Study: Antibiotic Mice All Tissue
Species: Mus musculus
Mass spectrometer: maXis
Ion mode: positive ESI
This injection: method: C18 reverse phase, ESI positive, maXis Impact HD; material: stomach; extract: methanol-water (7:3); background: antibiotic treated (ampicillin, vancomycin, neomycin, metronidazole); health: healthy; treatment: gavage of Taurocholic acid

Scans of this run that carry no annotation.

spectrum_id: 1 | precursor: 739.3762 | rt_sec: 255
618.322=10000
619.327=3264
260.159=1780
487.231=1621
601.296=1591
731.410=1559
600.276=1208
243.108=1114
374.203=1097
243.132=1075
344.151=1058
242.148=1054
359.170=1048
216.098=938
620.334=862
472.218=809
257.124=720
357.179=699
385.179=596
602.300=585
376.193=582
732.405=542

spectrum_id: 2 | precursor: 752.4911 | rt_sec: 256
298.175=10000
526.322=7441
229.152=6597
316.187=5830
211.144=4727
527.325=3359
524.345=3103
280.163=2991
183.150=2900
177.055=2583
324.228=2446
299.180=2382
265.154=1825
525.343=1637
411.263=1508
226.115=1427
463.181=1187
136.075=1152
227.172=1140
201.121=1122
185.094=1118
437.310=1088

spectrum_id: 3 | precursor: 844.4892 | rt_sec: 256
618.327=10000
359.171=2491
619.331=2400
211.146=2245
487.229=2144
844.500=1807
207.062=1688
324.223=1615
257.122=1450
601.328=1450
713.396=1432
183.145=1350
620.346=1350
371.196=1313
239.114=1232
243.151=1223
601.292=1159
385.217=1141
488.216=1141
278.145=1077
339.160=1058
374.205=1040

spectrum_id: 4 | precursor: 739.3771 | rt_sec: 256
244.093=10000
618.329=5112
343.161=3291
619.332=2463
325.191=1798
233.153=1550
601.306=1514
463.185=1315
226.117=1055
731.405=1006
487.238=986
213.089=978
234.154=885
229.116=856
374.203=856
572.295=828
344.165=820
357.182=795
327.128=763
732.448=759
452.287=714
132.101=698

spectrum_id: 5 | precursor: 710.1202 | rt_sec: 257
203.140=10000
132.102=3245
237.132=2454
244.094=2316
446.228=2151
315.132=1783
86.099=1611
187.071=1388
350.218=1382
186.085=1224
166.058=1125
102.058=1118
229.140=1099
201.087=1072
188.104=1059
343.151=941
216.095=895
308.092=869
226.122=855
245.083=836
258.112=796
389.201=776

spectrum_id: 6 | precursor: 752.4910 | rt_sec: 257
298.174=10000
229.154=5864
526.327=5029
316.186=4902
211.143=3518
524.343=2910
183.150=2874
227.175=2827
299.174=2576
324.233=2507
525.342=2245
129.101=1998
527.326=1914
280.167=1887
86.097=1558
411.260=1505
228.175=1232
101.073=1169
437.310=1164
752.487=1101
177.055=1085
506.331=1064

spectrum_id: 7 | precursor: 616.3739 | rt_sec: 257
214.154=10000
263.137=8350
242.151=6348
183.149=3889
211.145=3435
225.124=2886
197.129=2693
503.288=2377
129.102=2321
159.089=2263
264.147=2126
355.235=2078
136.078=2062
110.070=1964
261.124=1787
233.130=1641
155.118=1488
196.148=1471
237.133=1350
504.292=1342
337.220=1277
162.050=1124

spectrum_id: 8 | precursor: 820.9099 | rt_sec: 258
618.325=10000
619.327=3818
260.161=1776
620.331=1423
487.230=1150
374.202=1016
601.297=938
635.280=938
731.418=901
242.146=770
507.223=747
376.205=604
479.223=591
374.148=566
732.407=566
243.126=546
245.128=531
357.176=526
764.340=526
368.152=503
101.070=468
818.449=433

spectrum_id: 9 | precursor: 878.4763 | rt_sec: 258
618.329=10000
619.330=3923
878.477=2104
359.173=2091
374.205=1722
487.232=1635
243.109=1360
601.302=1335
620.336=1104
245.126=970
261.161=824
614.330=746
602.303=741
260.161=666
357.184=665
217.134=638
449.250=604
747.381=552
376.198=517
730.364=507
488.230=493
358.208=469

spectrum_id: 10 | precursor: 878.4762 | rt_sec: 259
618.326=10000
619.328=5122
359.171=1978
878.475=1929
487.234=1864
614.331=1849
354.178=1742
601.303=1538
374.207=1103
615.335=1019
501.247=1017
226.119=1010
876.468=888
620.333=833
243.113=823
217.134=700
245.129=631
360.176=593
602.305=549
358.211=525
488.228=502
748.379=478

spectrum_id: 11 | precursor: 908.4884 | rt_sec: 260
483.295=10000
370.210=9141
426.202=8232
353.182=6484
465.280=3743
908.492=3264
539.286=2524
245.129=2224
484.298=2087
466.268=1997
257.123=1980
325.187=1923
371.212=1704
354.184=1600
427.207=1217
438.283=1085
467.274=1081
352.197=941
480.278=887
890.474=879
226.121=833
217.128=797

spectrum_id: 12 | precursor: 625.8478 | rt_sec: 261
426.205=10000
623.036=5469
245.130=5161
217.134=5063
427.206=3149
622.035=2671
329.150=2354
182.082=2015
624.038=1349
539.283=1345
599.314=1235
136.077=1011
257.124=784
120.082=750
226.118=656
86.097=649
246.133=647
540.295=571
325.194=515
218.139=511
471.259=508
428.207=498

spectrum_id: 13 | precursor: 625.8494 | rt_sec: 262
623.038=10000
426.207=8813
217.136=4563
622.034=4106
245.130=3843
427.207=2266
624.037=2156
182.082=1868
329.151=1656
539.291=1216
599.326=979
136.077=809
226.122=731
330.157=605
471.258=540
213.126=528
211.147=526
257.122=489
501.254=479
165.057=463
369.159=463
600.318=463

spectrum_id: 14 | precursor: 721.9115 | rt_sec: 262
591.320=10000
592.321=2832
347.193=2781
260.161=2253
460.225=1499
704.402=1315
242.152=1276
216.096=1239
626.331=1067
370.213=1028
243.137=963
573.310=936
257.124=773
498.275=743
442.213=710
705.392=694
332.170=676
314.152=674
574.291=646
348.205=625
593.319=600
368.161=598

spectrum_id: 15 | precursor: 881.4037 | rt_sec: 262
441.207=10000
618.329=9990
177.056=8271
265.156=7729
463.186=5322
619.336=4192
442.208=2732
359.180=1998
487.239=1665
263.138=1605
878.483=1581
464.191=1417
620.340=1376
243.111=1274
245.130=1242
601.305=1239
266.163=1206
374.205=1200
291.138=1173
879.502=1129
217.135=935
178.057=878

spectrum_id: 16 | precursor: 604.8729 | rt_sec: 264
370.210=10000
242.152=8853
483.295=7998
342.242=6738
359.173=5425
596.382=5044
601.306=3567
570.331=2937
355.240=2805
374.209=2695
487.235=2666
243.112=2629
211.146=2454
376.203=2355
353.185=2192
183.150=2079
455.304=1984
101.073=1779
597.380=1694
257.125=1647
185.128=1606
357.176=1577

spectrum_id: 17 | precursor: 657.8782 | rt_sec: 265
320.162=10000
591.317=1603
321.166=1456
433.246=1268
227.176=1217
245.130=989
217.136=806
242.149=683
592.322=660
340.258=624
611.356=585
223.107=449
300.196=402
260.160=352
320.107=329
498.262=311
228.179=303
216.098=300
434.245=294
347.192=291
243.170=284
86.094=276

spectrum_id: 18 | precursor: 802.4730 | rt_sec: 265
489.267=10000
802.467=2681
490.270=2637
411.260=1173
182.082=1085
300.181=940
504.281=940
505.284=712
136.075=659
244.128=655
293.109=655
201.120=633
301.168=628
187.093=624
491.266=606
314.200=602
490.223=598
215.140=562
115.088=554
471.271=554
183.145=549
715.390=540

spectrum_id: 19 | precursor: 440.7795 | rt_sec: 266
177.055=10000
229.155=5942
242.149=2241
298.175=2098
211.146=1744
265.154=1566
183.149=1190
316.183=874
145.028=843
120.080=809
178.057=790
266.161=751
230.155=669
214.154=629
86.095=606
233.161=598
185.093=562
280.166=520
299.181=476
355.236=449
248.130=396
129.067=391

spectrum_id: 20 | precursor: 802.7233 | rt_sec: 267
489.270=10000
182.082=4946
310.137=3796
490.280=2991
267.112=2944
593.271=2119
292.129=1793
715.379=1764
618.326=1544
207.058=1505
491.269=1505
295.110=1418
504.274=1400
115.088=1351
226.116=1313
166.094=1246
287.120=1237
256.147=1227
173.126=1151
201.120=1151
104.051=1132
175.103=1045

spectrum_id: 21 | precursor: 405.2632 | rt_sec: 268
143.120=10000
229.157=7803
183.154=4917
211.145=3887
298.175=3269
86.096=2866
171.113=2446
184.147=1654
280.168=1539
284.198=1494
213.133=1174
185.092=1029
136.075=938
324.236=876
157.099=831
167.084=823
137.049=808
306.220=770
230.154=754
355.192=747
201.127=739
266.183=739

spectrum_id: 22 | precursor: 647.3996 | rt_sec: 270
229.156=10000
316.189=2201
230.159=1281
526.328=1274
298.178=1122
183.150=749
527.327=580
211.150=519
313.186=501
411.267=475
201.124=421
260.109=389
639.403=370
280.168=364
157.099=357
456.284=333
296.164=309
485.272=307
155.084=284
524.284=279
508.303=275
177.052=266

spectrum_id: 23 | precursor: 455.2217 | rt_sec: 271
177.056=10000
145.029=3887
178.063=1379
117.037=1071
130.063=831
149.059=793
146.032=715
279.175=549
172.077=452
159.073=420
115.089=397
134.033=392
145.060=392
164.986=351
213.151=346
378.218=346
308.238=328
120.076=323
424.126=318
209.103=314
218.137=305
160.064=300

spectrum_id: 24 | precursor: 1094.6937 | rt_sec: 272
526.331=10000
1094.695=6919
569.371=3298
866.552=2332
527.337=1956
456.276=1332
867.577=1146
867.548=1045
639.412=972
207.068=905
779.535=882
848.546=865
541.375=809
343.207=798
457.290=736
849.497=719
174.135=652
177.056=652
528.345=635
1091.931=584
868.555=579
551.358=562

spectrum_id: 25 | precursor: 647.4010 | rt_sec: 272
229.157=10000
316.192=1776
526.329=1503
230.157=1310
298.181=1285
527.320=513
200.108=510
280.166=439
542.296=428
313.189=423
231.164=404
185.095=371
411.268=370
639.419=307
299.181=301
317.194=299
637.372=267
640.404=264
86.098=251
120.081=251
397.214=251
485.277=239

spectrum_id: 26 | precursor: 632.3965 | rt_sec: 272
229.155=10000
316.189=2009
230.159=1420
298.175=1129
526.327=1038
625.374=758
200.105=715
211.149=476
185.091=441
313.191=437
317.188=434
512.290=386
157.100=360
626.375=320
183.152=318
495.253=309
242.155=303
280.171=293
597.365=291
299.181=284
426.275=237
438.245=233

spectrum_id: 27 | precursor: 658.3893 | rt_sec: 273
229.157=10000
316.185=1880
200.106=1506
313.187=1265
172.110=1096
230.161=1074
526.328=889
129.103=835
526.286=778
298.180=736
656.387=663
201.128=640
527.330=627
274.104=624
548.282=599
182.097=535
251.136=516
655.397=500
217.140=484
101.072=471
280.165=465
183.151=446

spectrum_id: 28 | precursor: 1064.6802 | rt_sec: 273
526.326=10000
1064.687=5796
539.359=3430
836.526=2854
527.331=2627
316.191=1385
426.262=1372
298.177=1151
427.277=1088
818.536=984
837.542=908
639.401=831
398.275=783
526.228=769
749.490=721
300.101=707
354.182=707
314.214=665
228.100=659
314.184=645
495.274=645
208.063=630

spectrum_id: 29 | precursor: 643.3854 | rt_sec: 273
229.155=10000
316.190=2576
200.106=1855
313.190=1214
230.164=903
120.084=850
129.103=838
298.178=785
587.274=732
548.284=678
526.316=621
101.067=588
211.145=580
280.181=560
136.079=552
626.387=527
385.233=523
201.116=519
439.218=515
639.386=515
185.128=507
86.096=482

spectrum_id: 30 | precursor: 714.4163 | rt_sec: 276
591.313=10000
592.326=3647
260.164=3245
611.349=2219
704.392=2206
242.149=2198
216.098=1984
243.140=1692
370.213=1609
579.363=1575
498.270=1554
347.183=1526
442.210=1477
460.212=1248
593.314=1151
86.094=1144
612.350=1144
705.407=1116
243.171=1068
330.171=1054
217.087=916
483.295=908
